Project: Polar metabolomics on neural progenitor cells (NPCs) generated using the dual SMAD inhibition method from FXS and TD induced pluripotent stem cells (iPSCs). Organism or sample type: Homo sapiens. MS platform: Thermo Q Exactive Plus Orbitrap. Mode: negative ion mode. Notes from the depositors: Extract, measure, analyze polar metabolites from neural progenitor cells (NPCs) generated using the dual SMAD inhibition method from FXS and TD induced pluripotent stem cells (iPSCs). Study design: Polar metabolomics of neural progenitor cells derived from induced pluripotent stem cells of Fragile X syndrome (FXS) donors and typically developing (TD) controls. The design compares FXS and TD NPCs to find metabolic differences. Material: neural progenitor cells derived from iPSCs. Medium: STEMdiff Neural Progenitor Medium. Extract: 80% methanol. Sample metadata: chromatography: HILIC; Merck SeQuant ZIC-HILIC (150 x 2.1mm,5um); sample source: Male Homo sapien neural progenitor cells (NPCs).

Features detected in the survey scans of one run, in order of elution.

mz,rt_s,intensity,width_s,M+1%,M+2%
208.934,739,2.1e5,16,-,-
232.925,740,2.5e5,23,-,-
170.996,740,2.1e5,58,-,-
323.146,742,6.5e5,17,-,-
173.957,742,2.3e5,24,-,-
117.020,743,3.5e5,11,-,-
174.954,743,1.4e5,26,-,-
345.128,743,1.3e5,14,-,-
176.082,745,3.8e5,41,-,-
324.150,745,1.2e5,15,-,-
119.035,748,1.2e5,14,-,-
82.040,750,8.4e5,68,-,-
462.005,750,2.3e5,20,-,-
386.008,750,1.5e5,20,-,-
197.057,750,1.3e5,20,-,-
456.126,751,3.5e5,13,25,-
364.026,752,4.9e5,17,14,-
189.041,752,2.1e5,14,-,-
220.084,752,1.6e5,4,-,-
156.041,752,1.5e5,17,-,-
197.083,752,1.3e5,39,-,-
215.057,752,1.3e5,31,-,-
135.038,752,1.3e5,7,-,-
215.068,752,1.3e5,19,-,-
187.081,752,1.3e5,41,-,-
154.086,752,1.2e5,144,-,-
158.126,752,1.2e5,43,-,-
112.003,752,1.2e5,19,-,-
364.014,753,1.9e5,17,-,-
137.531,753,1.8e5,9,-,-
164.071,753,1.3e5,75,-,-
320.099,753,1.1e5,6,-,-
128.526,755,3.7e5,11,-,-
173.008,755,2.4e5,14,-,-
441.985,755,2.0e5,10,15,-
130.050,755,1.5e5,79,-,-
641.133,755,7.4e5,9,34,8
679.086,755,2.2e5,9,26,-
358.009,755,1.3e5,14,-,-
502.014,756,8.6e5,12,23,-
